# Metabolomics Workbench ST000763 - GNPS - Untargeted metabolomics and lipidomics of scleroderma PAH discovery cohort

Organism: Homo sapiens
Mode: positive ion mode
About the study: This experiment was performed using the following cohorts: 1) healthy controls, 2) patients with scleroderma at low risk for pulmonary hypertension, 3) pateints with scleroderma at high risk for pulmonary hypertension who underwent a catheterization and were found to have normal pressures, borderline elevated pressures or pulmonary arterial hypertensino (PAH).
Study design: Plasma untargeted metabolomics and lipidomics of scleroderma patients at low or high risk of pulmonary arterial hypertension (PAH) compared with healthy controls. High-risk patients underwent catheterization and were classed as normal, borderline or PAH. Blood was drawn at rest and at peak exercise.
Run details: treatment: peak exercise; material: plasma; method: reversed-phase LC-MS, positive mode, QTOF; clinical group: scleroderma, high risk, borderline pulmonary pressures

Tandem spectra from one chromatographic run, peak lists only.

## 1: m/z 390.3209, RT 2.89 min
strong (>30%): 355.283
medium (5-30%): 127.112 155.143 201.148 229.179
weak (<5%): 100.113 348.203 349.061

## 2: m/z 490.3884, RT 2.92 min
strong (>30%): 100.112 490.385
medium (5-30%): 83.087 88.111 370.246 391.276 430.324
weak (<5%): 55.061

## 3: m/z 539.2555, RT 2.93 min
strong (>30%): 539.255
medium (5-30%): 131.089 141.071 159.081 175.015 253.123 478.981 483.169 483.202 522.242 522.442
weak (<5%): 59.067 77.039 107.046 144.053 144.061 223.064 418.942 479.216

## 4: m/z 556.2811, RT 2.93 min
strong (>30%): 357.069 371.100 373.097 539.254
medium (5-30%): 159.079 175.016 207.032 209.030 223.066 225.063 267.003 268.001 268.995 281.053 282.054 283.047 299.074 355.056 355.071 356.071 372.102 483.190 521.135 539.141
weak (<5%): 131.083 356.056 372.115 431.078

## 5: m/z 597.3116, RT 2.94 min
strong (>30%): 455.134 597.313
medium (5-30%): 59.064 101.110 219.175 281.257 534.460 537.266 561.449 562.461 562.483 579.405
weak (<5%): 119.079 164.922 181.124 269.135 317.264 409.288 477.317 537.301 537.335

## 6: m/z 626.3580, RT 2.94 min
strong (>30%): 626.363
medium (5-30%): 88.112 371.103 433.383
weak (<5%): 88.078 100.110 295.100 369.128 527.323 539.273 566.314 591.488

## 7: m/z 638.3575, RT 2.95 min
strong (>30%): 100.114 582.243
medium (5-30%): 101.118 159.081 526.162 553.237 553.270 578.320 581.247 582.269
weak (<5%): 59.067 163.021 393.079 539.252 554.262 621.315

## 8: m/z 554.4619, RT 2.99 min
strong (>30%): 355.070 371.101
medium (5-30%): 207.034 223.064 267.000 281.050 297.082 420.184 537.151 537.429 554.462
weak (<5%): 73.049 100.112 133.085 265.024 324.997 341.017 419.176 445.115 519.144 552.491

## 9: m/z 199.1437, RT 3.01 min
strong (>30%): 57.940 98.977 157.091 157.974 199.142
medium (5-30%): 74.093 96.998 97.998 115.030 115.035 116.951 138.966 157.989 158.016 180.978
weak (<5%): 97.989

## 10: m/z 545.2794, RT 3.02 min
strong (>30%): 229.001 435.169 545.272
medium (5-30%): 183.040 379.116
weak (<5%): 144.943 165.034 361.095 379.090

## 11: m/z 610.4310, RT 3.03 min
strong (>30%): 151.075 417.372 610.427
medium (5-30%): 441.369 482.376 557.382
weak (<5%): 175.075 593.406

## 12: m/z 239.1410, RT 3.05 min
strong (>30%): 239.141
medium (5-30%): 77.042 84.083 127.059 127.081 152.074 155.042 155.051 163.074 169.095 170.078 197.100
weak (<5%): 85.045 105.032 197.089

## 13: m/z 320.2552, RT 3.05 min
strong (>30%): 102.128 125.062 158.996 200.068 320.258
medium (5-30%): 84.083 200.058 259.975

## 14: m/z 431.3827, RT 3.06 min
strong (>30%): 88.113 101.117

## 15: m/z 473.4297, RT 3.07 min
strong (>30%): 306.191 456.254 473.426
medium (5-30%): 59.063 88.077 88.113 119.083 288.178

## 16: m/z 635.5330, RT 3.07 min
strong (>30%): 635.525
medium (5-30%): 59.062 59.068 100.113 355.218
weak (<5%): 101.104 101.113 120.095 184.074

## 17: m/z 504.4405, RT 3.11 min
strong (>30%): 323.226 324.229 384.250
medium (5-30%): 88.077 310.214 383.248 444.271 469.356
weak (<5%): 88.112 100.113 309.211 342.235 384.180 384.293 443.282 444.343

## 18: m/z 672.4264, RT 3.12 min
strong (>30%): 672.420
medium (5-30%): 161.132 547.021 573.318
weak (<5%): 100.114 133.099 263.124 314.212 327.222 328.216 355.285 397.188 411.175 465.316 559.063 577.061 589.100 612.394 612.492 613.509 614.167 631.454 631.471 637.172 637.417 637.479 652.535 655.476

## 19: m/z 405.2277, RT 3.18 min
strong (>30%): 405.229
medium (5-30%): 323.229 345.224
weak (<5%): 305.187

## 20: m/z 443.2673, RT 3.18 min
strong (>30%): 309.211 323.226 383.247 443.266
weak (<5%): 341.236 383.279

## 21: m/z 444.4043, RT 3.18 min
strong (>30%): 100.112 310.213 324.228 444.401
medium (5-30%): 83.087 309.208 323.231 384.248 384.291 427.313
weak (<5%): 59.069 325.227 383.243 399.268

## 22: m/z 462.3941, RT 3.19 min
strong (>30%): 462.394
medium (5-30%): 159.113 341.013 353.315 381.319 399.320 417.343 421.209 445.124
weak (<5%): 73.052 100.116 312.988 324.987 325.049 363.302 403.137 429.087

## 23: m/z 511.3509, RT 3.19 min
strong (>30%): 511.356
medium (5-30%): 59.063 184.073
weak (<5%): 100.115 104.108 437.282 439.229 493.387

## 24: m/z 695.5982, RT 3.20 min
strong (>30%): 351.308 580.538
medium (5-30%): 100.113 116.107 184.074 580.503 635.416 635.464
weak (<5%): 236.242 327.295 351.248 407.248 635.503 659.390 678.514

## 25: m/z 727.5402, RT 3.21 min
strong (>30%): 667.514
medium (5-30%): 309.207 323.222 383.249 443.272 607.497 727.538
weak (<5%): 443.219

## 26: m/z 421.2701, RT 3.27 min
strong (>30%): 169.026 421.270
medium (5-30%): 113.001 198.957 257.001 300.988 326.039
weak (<5%): 143.157 154.933 186.085 212.974 240.976 256.968 272.953 298.004 298.942 301.016 314.002 321.151 338.137 338.964 339.002 339.204 360.905 361.023 361.083 361.208 404.235

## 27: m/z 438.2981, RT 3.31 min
strong (>30%): 169.025 421.271
medium (5-30%): 113.001 438.298
weak (<5%): 239.149 403.361 421.356

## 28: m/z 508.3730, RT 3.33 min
strong (>30%): 88.077 88.114 508.373
medium (5-30%): 100.110 491.285
weak (<5%): 118.120 268.133 297.278 379.159 425.237 448.260 491.359

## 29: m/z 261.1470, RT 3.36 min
strong (>30%): 98.976 99.979 141.005
medium (5-30%): 54.992 140.002 158.997 159.033 159.999 160.035 200.064 201.014 201.026 201.069 219.122 220.055 220.094
weak (<5%): 59.067 71.956 88.076 96.958 100.112 109.068 139.008 142.035 162.980 201.054

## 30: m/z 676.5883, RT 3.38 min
strong (>30%): 616.177 676.586
medium (5-30%): 100.112 444.393 557.150
weak (<5%): 83.086 184.067 463.389 505.265 559.471 577.447 577.480 603.381 616.354 616.401 616.437 631.519 637.328 640.432 641.443 659.446

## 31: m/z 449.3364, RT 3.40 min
strong (>30%): 59.063 449.336
weak (<5%): 306.188

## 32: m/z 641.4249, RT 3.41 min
strong (>30%): 219.174
medium (5-30%): 581.271 623.430
weak (<5%): 100.112 582.389 623.162

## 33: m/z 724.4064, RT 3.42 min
strong (>30%): 637.337
medium (5-30%): 88.111 639.371 639.446

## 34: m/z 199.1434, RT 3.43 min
strong (>30%): 98.976 157.974 158.010 199.142
medium (5-30%): 54.990 57.938 98.956 98.968 129.104 140.037 157.092 157.100

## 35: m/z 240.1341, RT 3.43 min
strong (>30%): 127.088 240.132
medium (5-30%): 85.041 180.980 198.091

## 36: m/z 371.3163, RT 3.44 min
strong (>30%): 59.064 129.055 371.320
medium (5-30%): 100.116 101.061 111.042 147.065 251.019 259.184 266.990
weak (<5%): 57.073 83.092 88.079 102.126

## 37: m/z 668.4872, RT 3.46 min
strong (>30%): 668.490
medium (5-30%): 100.112 219.175 569.383 651.349
weak (<5%): 119.089 564.248

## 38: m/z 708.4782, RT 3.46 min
strong (>30%): 708.472
medium (5-30%): 184.071

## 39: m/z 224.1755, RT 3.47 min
strong (>30%): 224.176
medium (5-30%): 77.040 98.074 122.075 123.056 164.118 182.131 182.172 207.093
weak (<5%): 125.073 140.079 149.027 165.097

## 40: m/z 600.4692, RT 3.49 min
strong (>30%): 600.467
medium (5-30%): 133.083 415.258
weak (<5%): 177.088 177.104 583.368 583.416

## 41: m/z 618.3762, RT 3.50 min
strong (>30%): 618.376
medium (5-30%): 88.113 531.273
weak (<5%): 88.076 119.084 133.066 263.139 307.110 397.184 397.206 397.219 411.172 496.185 531.297 559.173

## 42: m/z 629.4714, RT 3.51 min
strong (>30%): 629.480
medium (5-30%): 59.063 371.092 436.388 569.308 569.380 569.395
weak (<5%): 100.113 353.326 569.266 569.406

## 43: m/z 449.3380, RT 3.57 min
strong (>30%): 59.063 449.335
weak (<5%): 300.996 366.206 389.212

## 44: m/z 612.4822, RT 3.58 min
strong (>30%): 612.474
medium (5-30%): 100.111 219.171 220.179 355.077 456.994 457.010 487.053 547.133 595.404
weak (<5%): 83.083 89.117 119.082 281.041 357.075 428.981 487.035 487.069 541.448 549.490 552.186 552.357 559.482 577.200 577.470 595.362 595.469 595.497

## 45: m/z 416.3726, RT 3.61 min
strong (>30%): 88.080 88.114 399.255 399.331 416.370
medium (5-30%): 100.120 174.151 247.207 283.268 299.170 354.068
weak (<5%): 69.070 98.099 102.130 239.245

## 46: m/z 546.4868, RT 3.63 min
strong (>30%): 327.252 385.257
medium (5-30%): 100.113 497.353
weak (<5%): 125.096 127.112 185.116 497.334 512.346 546.488

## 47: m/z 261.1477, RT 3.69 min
strong (>30%): 98.975 99.978 140.001 160.034
medium (5-30%): 141.006 158.998 159.031 159.996 201.022 201.057 219.093
weak (<5%): 71.053 71.954 88.116 99.015 139.005 150.058 200.026 200.056 201.067 201.095 216.960 219.135 220.099 226.172 244.134

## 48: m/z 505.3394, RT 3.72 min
strong (>30%): 59.061 133.063 423.318 488.295 505.345
medium (5-30%): 100.107 114.095 134.066 149.030 150.029 253.024 262.953 280.954 297.006 338.220 339.210 341.041 382.950 384.951 384.976 404.202 422.204 422.230 447.361 447.383 449.144
weak (<5%): 115.081 133.090

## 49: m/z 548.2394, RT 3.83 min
strong (>30%): 175.059 217.124 291.145 355.068 531.199 548.240
medium (5-30%): 133.009 159.085 266.995 291.131 428.268 488.218 489.260 531.271
weak (<5%): 191.055 291.171

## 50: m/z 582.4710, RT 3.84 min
strong (>30%): 88.075 88.112 88.122 100.115 133.087 483.331 522.256

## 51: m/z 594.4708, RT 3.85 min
strong (>30%): 457.021 559.464 594.477
medium (5-30%): 100.115 279.233 405.378 487.072 499.086 534.292 541.456 577.282 577.343 577.465 577.487
weak (<5%): 81.073 95.087 119.083 173.112 184.067 577.398
